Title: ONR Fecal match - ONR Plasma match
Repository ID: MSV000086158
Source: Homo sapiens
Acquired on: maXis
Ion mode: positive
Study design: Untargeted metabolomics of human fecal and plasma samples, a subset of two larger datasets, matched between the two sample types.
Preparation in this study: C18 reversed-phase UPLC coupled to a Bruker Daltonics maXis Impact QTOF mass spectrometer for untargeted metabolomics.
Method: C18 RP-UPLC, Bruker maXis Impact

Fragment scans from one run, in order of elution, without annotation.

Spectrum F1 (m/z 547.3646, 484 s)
547.3644 : 100
545.4032 : 48
545.3593 : 42
544.3348 : 2
509.3895 : 3
487.3628 : 2
447.2766 : 2
435.2760 : 2
339.2904 : 2
245.1393 : 3
227.1296 : 5
189.1120 : 2
171.1031 : 2
125.0969 : 3

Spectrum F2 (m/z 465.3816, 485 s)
463.3064 : 100
462.3040 : 8
347.2218 : 5
283.1769 : 5
247.1666 : 5
211.0955 : 5
187.1492 : 9
175.1505 : 6
165.0920 : 7
161.1353 : 6
161.0981 : 5
135.1169 : 5
133.0890 : 10
89.0598 : 8

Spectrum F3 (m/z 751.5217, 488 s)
751.5222 : 100
749.4503 : 24
748.4364 : 10
747.4994 : 1
747.4282 : 2
695.5827 : 2
694.5833 : 5
453.2654 : 1
437.2281 : 2
429.2618 : 1
227.1286 : 3
209.1188 : 2
173.1315 : 1
153.0917 : 2

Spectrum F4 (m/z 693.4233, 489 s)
693.4248 : 100
691.4169 : 75
690.4314 : 21
549.3376 : 5
505.3151 : 6
437.2174 : 8
423.2014 : 6
323.1866 : 5
291.1990 : 7
227.1299 : 13
211.0973 : 5
193.1239 : 5
171.1031 : 5
147.1167 : 5

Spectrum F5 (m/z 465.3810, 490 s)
463.3059 : 100
462.2951 : 6
293.2184 : 4
177.1257 : 5
173.1347 : 7
165.0934 : 9
145.1017 : 5
135.1157 : 7
133.0870 : 12
121.1037 : 4
109.0671 : 4
107.0881 : 4
95.0877 : 4
89.0594 : 13

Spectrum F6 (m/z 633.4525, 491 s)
633.4552 : 100
631.4150 : 27
630.4131 : 8
630.3670 : 2
417.2591 : 2
387.2566 : 2
335.2000 : 2
333.1690 : 4
317.1721 : 11
307.1521 : 2
249.1145 : 2
227.1301 : 2
165.0912 : 2
125.0965 : 3

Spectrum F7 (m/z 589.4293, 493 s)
589.4307 : 100
587.5504 : 3
587.3972 : 19
587.3676 : 17
586.3799 : 2
553.3536 : 2
552.3436 : 3
551.3443 : 9
531.3845 : 2
318.1791 : 2
317.1756 : 2
227.1308 : 3
125.0964 : 2
95.0886 : 2

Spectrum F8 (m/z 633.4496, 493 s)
633.4559 : 100
631.4189 : 24
630.3985 : 6
630.2405 : 4
443.3580 : 2
335.1855 : 3
333.1734 : 4
318.1817 : 4
317.1750 : 14
223.1325 : 2
171.1022 : 2
167.1076 : 2
127.1119 : 2
125.0967 : 2

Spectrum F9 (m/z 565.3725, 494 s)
565.3762 : 95
563.3586 : 100
562.3824 : 13
562.3503 : 13
545.3423 : 5
525.3220 : 8
321.2462 : 8
310.3091 : 6
305.1785 : 4
282.2831 : 7
211.0946 : 5
193.1205 : 5
177.0911 : 4
105.0699 : 4

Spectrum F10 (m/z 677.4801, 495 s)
677.4810 : 100
675.4102 : 56
674.4337 : 12
561.3460 : 6
493.3587 : 4
451.3279 : 4
227.1302 : 8
213.1146 : 4
211.0920 : 5
193.1198 : 4
189.1155 : 4
171.1015 : 5
157.0884 : 4
125.0971 : 6

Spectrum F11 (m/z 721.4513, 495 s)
721.4530 : 100
719.4389 : 77
718.4341 : 26
717.4490 : 4
703.4496 : 5
547.3602 : 5
535.3396 : 4
533.3265 : 4
531.3344 : 4
423.2086 : 3
351.2158 : 4
291.1980 : 4
227.1313 : 4
171.1041 : 4

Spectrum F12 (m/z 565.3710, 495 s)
565.3717 : 100
563.3593 : 100
562.3770 : 16
562.3573 : 16
395.2430 : 4
377.2614 : 4
321.2527 : 4
310.3117 : 9
249.1506 : 4
211.0986 : 4
209.1178 : 4
133.1013 : 4
125.0931 : 4
107.0864 : 4

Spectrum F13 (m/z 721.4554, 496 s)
721.4532 : 100
719.4459 : 59
718.4704 : 19
718.4261 : 18
703.4435 : 7
548.5514 : 4
547.3679 : 4
534.3557 : 4
533.3477 : 7
437.2264 : 4
423.2073 : 4
351.2128 : 6
227.1279 : 3
123.0428 : 3

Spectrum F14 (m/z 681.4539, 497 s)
679.4340 : 100
678.4855 : 73
678.4369 : 39
677.4807 : 10
507.3691 : 8
493.3541 : 8
415.2368 : 8
245.1400 : 9
227.1291 : 30
213.1134 : 15
211.0954 : 9
189.1194 : 9
171.1019 : 15
125.0950 : 10

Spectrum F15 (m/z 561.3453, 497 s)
561.3464 : 100
559.3623 : 87
558.3514 : 17
545.3482 : 9
519.3143 : 11
353.3095 : 7
321.2452 : 7
277.1830 : 8
275.1607 : 8
249.1485 : 14
195.1010 : 10
193.1218 : 16
191.1065 : 10
177.0891 : 8

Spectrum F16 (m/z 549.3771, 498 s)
549.3789 : 79
547.3625 : 100
546.4089 : 18
546.3548 : 13
509.2858 : 9

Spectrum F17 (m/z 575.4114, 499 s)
575.4094 : 100
573.3723 : 43
572.4001 : 9
572.3698 : 8
532.2696 : 7
531.2651 : 11
519.3268 : 4
365.2699 : 4
363.2494 : 8
333.2024 : 6
317.1749 : 4
263.1636 : 6
227.1286 : 8
125.0985 : 7

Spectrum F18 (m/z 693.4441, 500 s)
693.4439 : 78
691.4906 : 72
691.4388 : 100
690.4448 : 31
677.4615 : 8
548.3682 : 8
507.3693 : 24
415.2337 : 17
397.2270 : 15
227.1283 : 42
193.1225 : 9
189.1139 : 10
171.1032 : 20
125.0971 : 12

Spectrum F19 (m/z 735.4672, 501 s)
735.4677 : 100
733.4466 : 64
732.4431 : 20
731.4670 : 3
718.4507 : 3
717.4584 : 6
715.4413 : 3
547.3672 : 8
507.2914 : 3
437.2130 : 3
287.1681 : 3
227.1301 : 6
211.0932 : 4
184.0731 : 3

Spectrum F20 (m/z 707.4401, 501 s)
707.4434 : 87
705.4356 : 100
704.4421 : 34
547.3624 : 6
534.5331 : 6
521.3496 : 6
520.3301 : 6
519.3261 : 9
437.2141 : 9
293.2117 : 11
227.1287 : 13
184.0735 : 11
171.1022 : 10
151.1117 : 8

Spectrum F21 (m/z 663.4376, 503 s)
663.4366 : 100
661.4313 : 86
660.4161 : 31
547.3668 : 13
545.3491 : 15
475.2704 : 9
363.2224 : 6
317.1747 : 18
305.1806 : 8
227.1308 : 6
165.0910 : 7
125.0988 : 8
121.1004 : 6
111.0830 : 7

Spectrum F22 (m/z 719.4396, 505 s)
719.4383 : 100
717.4510 : 56
716.4510 : 20
548.5427 : 4
547.5272 : 4
546.5293 : 6
531.3348 : 7
423.2007 : 5
419.2477 : 4
401.2301 : 5
319.2248 : 6
306.2803 : 6
125.0963 : 8
109.0644 : 4

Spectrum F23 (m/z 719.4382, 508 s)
719.4390 : 100
717.4571 : 70
716.4604 : 24
701.4311 : 5
561.3427 : 6
546.5273 : 7
533.3214 : 6
531.3359 : 8
419.2463 : 8
335.1931 : 6
308.2993 : 6
306.2825 : 6
227.1314 : 5
184.0773 : 6

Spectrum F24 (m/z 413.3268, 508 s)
413.3252 : 100
411.3694 : 4
397.3070 : 3
331.2151 : 7
313.2076 : 7
293.2122 : 4
191.1081 : 5
177.0914 : 7
175.1451 : 4
151.0786 : 4
135.1209 : 3
97.1008 : 6
95.0857 : 5
93.0709 : 4

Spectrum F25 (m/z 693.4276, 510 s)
693.4335 : 72
691.4586 : 100
690.4359 : 23
507.3671 : 7
505.3170 : 5
435.2362 : 6
415.2332 : 5
227.1287 : 22
209.1200 : 6
189.1147 : 6
171.1027 : 11
125.0968 : 5
119.0863 : 6
107.0856 : 8

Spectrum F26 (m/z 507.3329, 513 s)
507.3327 : 100
505.3495 : 92
504.3925 : 7
504.3371 : 4
321.2399 : 5
193.1229 : 4
175.1119 : 4
165.1284 : 7
151.1123 : 5
137.0956 : 4
135.1201 : 5
121.1011 : 7
119.0868 : 4
97.0643 : 4

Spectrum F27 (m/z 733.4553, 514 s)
733.4537 : 100
731.4706 : 38
731.4438 : 34
730.4628 : 11
730.4297 : 11
560.5450 : 6
546.3478 : 6
545.3484 : 14
437.2163 : 5
319.2295 : 4
227.1304 : 5
211.0947 : 3
184.0737 : 9
171.1022 : 4

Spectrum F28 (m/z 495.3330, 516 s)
495.3326 : 100
493.3406 : 70
492.3359 : 18
439.1973 : 8
267.1205 : 4
211.0961 : 4
179.1063 : 4
155.1072 : 4
149.0968 : 4
135.1161 : 4
123.1162 : 5
121.1001 : 4
111.0804 : 4
109.1004 : 4

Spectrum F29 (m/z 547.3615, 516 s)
547.3631 : 81
545.4050 : 100
545.3506 : 45
544.3754 : 4
544.3334 : 6
401.2321 : 6
249.1472 : 3

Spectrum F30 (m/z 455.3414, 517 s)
453.3546 : 47
421.3523 : 85
295.1535 : 56
249.1475 : 100
187.1480 : 44
159.1155 : 46
147.1150 : 68
133.1015 : 45
125.0964 : 93
109.1040 : 56
107.0859 : 41
97.1028 : 58
95.0855 : 81
83.0877 : 49

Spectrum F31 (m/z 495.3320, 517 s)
495.3312 : 100
493.3484 : 78
492.3390 : 19
477.3348 : 4
439.1962 : 7
366.1347 : 5
235.1322 : 4
223.0908 : 5
189.1665 : 6
173.1332 : 6
133.1015 : 9
121.0998 : 5
119.0839 : 5
109.1040 : 5

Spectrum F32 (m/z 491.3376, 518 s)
491.3370 : 100
489.3217 : 38
488.3623 : 8
449.3014 : 8
347.2250 : 5
221.1546 : 6
211.0985 : 9
209.0788 : 6
191.1051 : 6
179.1113 : 5
133.1057 : 7
123.0784 : 6
121.1004 : 6
95.0843 : 6

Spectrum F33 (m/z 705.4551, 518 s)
705.4564 : 100
703.4443 : 80
702.4370 : 24
647.4167 : 5
581.3334 : 7
545.3410 : 5
534.5295 : 17
487.3003 : 5
437.2129 : 5
419.2437 : 6
227.1315 : 18
193.1227 : 9
175.1105 : 4
135.1156 : 5

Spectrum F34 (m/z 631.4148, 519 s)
631.4210 : 100
629.4010 : 57
628.6231 : 10
628.4011 : 16
517.3464 : 5
441.3401 : 7
347.2144 : 5
334.1732 : 7
333.1693 : 35
331.1490 : 8
317.1742 : 10
249.1455 : 7
191.1074 : 7
161.0962 : 6

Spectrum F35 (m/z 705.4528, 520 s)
705.4574 : 100
703.4598 : 84
702.4604 : 35
547.3683 : 7
545.3424 : 6
534.5248 : 17
519.3395 : 6
405.2290 : 9
319.2321 : 6
308.2975 : 8
227.1269 : 13
211.0973 : 8
209.0801 : 6
184.0716 : 8

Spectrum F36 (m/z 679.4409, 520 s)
679.4417 : 81
677.4545 : 100
677.2440 : 7
676.4376 : 33
537.3412 : 6
369.2279 : 6
363.2206 : 8
227.1335 : 8
171.1029 : 7
167.1048 : 8
125.0985 : 6
123.0813 : 8
119.0840 : 6
97.0651 : 5

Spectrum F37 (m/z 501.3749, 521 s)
501.3766 : 100
499.3796 : 16
499.3408 : 17
498.3577 : 4
357.2261 : 3
347.2216 : 3
311.2588 : 5
245.1383 : 3
159.1172 : 4
139.0748 : 3
125.0979 : 4
123.0833 : 3
93.0699 : 4
81.0693 : 3

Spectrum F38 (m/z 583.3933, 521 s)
583.3934 : 100
581.3750 : 18
581.2896 : 3
580.4014 : 8
558.0150 : 7
523.3378 : 3
317.1723 : 4
293.2132 : 3
181.0845 : 3
179.1068 : 3
171.1010 : 5
167.1071 : 3
125.0965 : 3
123.0797 : 3

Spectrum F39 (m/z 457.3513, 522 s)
457.3505 : 100
455.3237 : 6
441.3268 : 3
345.2065 : 3
333.2402 : 4
321.2410 : 3
261.1482 : 3
205.1247 : 4
191.1088 : 3
163.1495 : 3
137.1343 : 3
135.1168 : 7
109.1025 : 4
95.0853 : 5

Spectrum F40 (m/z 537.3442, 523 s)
537.3452 : 100
535.3607 : 39
534.3868 : 13
534.3542 : 19
335.2214 : 5
324.2646 : 5
313.2790 : 5
249.1465 : 5
234.1219 : 5
233.1166 : 10
225.0726 : 5
183.1011 : 5
175.1126 : 4
153.0920 : 4

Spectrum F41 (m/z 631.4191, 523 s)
631.4208 : 100
629.6210 : 7
629.4025 : 69
628.6119 : 7
628.4028 : 15
491.3286 : 5
335.2192 : 4
333.1683 : 23
317.1752 : 4
233.1168 : 5
197.0764 : 4
159.1197 : 4
139.0398 : 4
135.0818 : 6

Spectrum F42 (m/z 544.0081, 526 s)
544.0073 : 100
542.3582 : 20
541.3560 : 25
541.3122 : 32
525.3644 : 17
505.2896 : 13
403.2508 : 12
361.2397 : 12
319.2227 : 12
233.1180 : 18
227.1269 : 15
151.1118 : 13
121.1014 : 13
109.1014 : 14

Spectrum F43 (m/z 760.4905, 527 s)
760.4872 : 100
758.4770 : 10
757.4955 : 14
701.3982 : 3
697.5848 : 3
447.2824 : 3
433.2997 : 3
227.1269 : 4
189.1120 : 3
184.0760 : 3
183.1033 : 3
123.0419 : 3
95.0832 : 3
89.0594 : 4

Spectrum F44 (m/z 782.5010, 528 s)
782.5048 : 100
780.9911 : 5
780.5014 : 25
779.4882 : 42
477.3221 : 6
465.2491 : 6
407.2051 : 5
355.2657 : 5
313.2793 : 5
307.2006 : 5
227.1297 : 9
145.0996 : 5
141.0927 : 5
137.0961 : 6

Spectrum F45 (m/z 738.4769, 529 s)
738.4755 : 100
736.4656 : 8
735.9612 : 2
735.4609 : 15
565.3501 : 2
439.2310 : 2
438.2140 : 2
437.2159 : 2
306.2858 : 2
303.1873 : 2
235.1257 : 2
209.0833 : 3
193.1227 : 2
144.0772 : 2

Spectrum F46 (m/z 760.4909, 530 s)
760.4890 : 100
758.4818 : 18
757.4725 : 27
697.5849 : 4
694.4445 : 3
463.3071 : 3
351.2330 : 3
321.1645 : 3
277.1392 : 3
255.2116 : 5
229.1589 : 4
227.1288 : 4
211.1017 : 3
140.0689 : 3

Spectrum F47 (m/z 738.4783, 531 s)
738.4764 : 100
736.5158 : 22
736.4726 : 22
735.5198 : 33
735.4746 : 39
719.4464 : 3
673.4227 : 4
547.3683 : 3
439.2385 : 3
365.1969 : 3
249.1848 : 3
225.1095 : 3
125.0949 : 3
109.1015 : 3

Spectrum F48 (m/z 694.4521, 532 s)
694.4485 : 100
692.4901 : 7
692.4518 : 6
691.4698 : 14
675.4525 : 1
633.4422 : 1
439.2303 : 1
292.3096 : 1
227.1267 : 2
181.1252 : 1
177.1104 : 1
177.0911 : 1
155.1082 : 1
140.0740 : 1

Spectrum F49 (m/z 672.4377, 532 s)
672.4358 : 100
670.4374 : 2
669.4294 : 5
668.9096 : 1
529.3575 : 1
515.3406 : 1
425.3397 : 1
401.2298 : 1
377.2036 : 1
283.2593 : 1
227.1299 : 1
171.1005 : 2
124.0811 : 1
89.0598 : 2

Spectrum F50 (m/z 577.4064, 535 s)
577.4080 : 100
575.3968 : 76
574.5551 : 3
574.3889 : 14
477.2561 : 3
363.2501 : 4
349.2014 : 4
333.2066 : 7
297.1336 : 3
262.9971 : 4
207.1024 : 4
139.0750 : 4
119.0871 : 4
85.1027 : 4

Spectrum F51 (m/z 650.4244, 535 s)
650.4232 : 100
648.9224 : 2
648.4675 : 8
648.4203 : 9
647.4613 : 24
589.3619 : 1
269.1416 : 1
251.1230 : 1
211.0981 : 2
195.1021 : 1
177.1134 : 2
149.0977 : 1
145.1020 : 1
133.0954 : 2

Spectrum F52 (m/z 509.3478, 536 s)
509.3484 : 100
507.3627 : 28
506.3513 : 13
506.3019 : 5
389.3381 : 6
313.2746 : 17
253.1064 : 4
209.1179 : 5
197.0779 : 18
173.0981 : 5
133.0982 : 6
109.1002 : 5
109.0653 : 5
95.0843 : 5

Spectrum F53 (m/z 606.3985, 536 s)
606.3975 : 100
604.4478 : 6
604.3886 : 4
603.4393 : 13
581.3365 : 1
333.1991 : 1
321.2437 : 1
317.1767 : 1
305.1728 : 1
283.2687 : 1
267.1613 : 1
149.1338 : 1
144.0789 : 1
123.0430 : 1

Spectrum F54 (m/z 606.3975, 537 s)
606.3977 : 100
604.4467 : 7
604.3872 : 4
603.4413 : 13
603.3912 : 9
489.3124 : 1
333.2044 : 1
317.1715 : 1
307.1533 : 1
305.1745 : 2
283.2629 : 2
165.0939 : 1
139.0745 : 1
123.0402 : 1

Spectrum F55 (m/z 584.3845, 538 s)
584.3831 : 100
582.3699 : 2
581.3995 : 4
558.0125 : 1
399.2451 : 1
377.2707 : 1
317.1756 : 2
315.1571 : 1
289.1427 : 1
261.1568 : 1
195.1059 : 1
133.0841 : 1
125.0949 : 2
89.0607 : 2

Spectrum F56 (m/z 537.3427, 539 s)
537.3425 : 100
535.3523 : 84
535.2719 : 35
534.3912 : 15
534.3546 : 14
475.3245 : 7
393.2227 : 21
328.2591 : 8
327.2561 : 17
263.1654 : 16
211.0967 : 19
209.0778 : 7
127.1098 : 9
109.1008 : 8

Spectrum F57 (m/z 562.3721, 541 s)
562.3710 : 100
560.4224 : 5
560.3733 : 4
560.1331 : 15
559.4189 : 11
559.3659 : 6
559.3210 : 2
559.1323 : 19
327.3432 : 4
310.3136 : 8
282.2829 : 9
261.1470 : 5
207.1013 : 2
165.0537 : 2

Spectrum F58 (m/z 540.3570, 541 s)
540.3568 : 100
538.3470 : 7
537.3441 : 10
537.2739 : 2
393.2283 : 2
371.2459 : 3
356.0660 : 4
355.0698 : 8
299.0613 : 2
285.0106 : 4
282.2816 : 3
225.0491 : 4
223.0637 : 3
211.0942 : 2

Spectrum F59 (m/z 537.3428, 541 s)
537.3386 : 48
535.3578 : 100
535.2713 : 96
534.3553 : 16
507.2769 : 15
393.2237 : 12
356.0706 : 17
355.0733 : 32
299.0620 : 19
285.0110 : 21
263.1637 : 38
225.0446 : 15
223.0619 : 32
211.0939 : 16

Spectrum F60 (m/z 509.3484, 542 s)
509.3463 : 100
507.3634 : 18
507.3345 : 14
506.3523 : 8
449.3422 : 4
389.3192 : 4
209.1200 : 3
201.1641 : 7
189.1649 : 3
175.1500 : 3
171.1134 : 3
161.1351 : 3
145.1048 : 3
133.1004 : 4
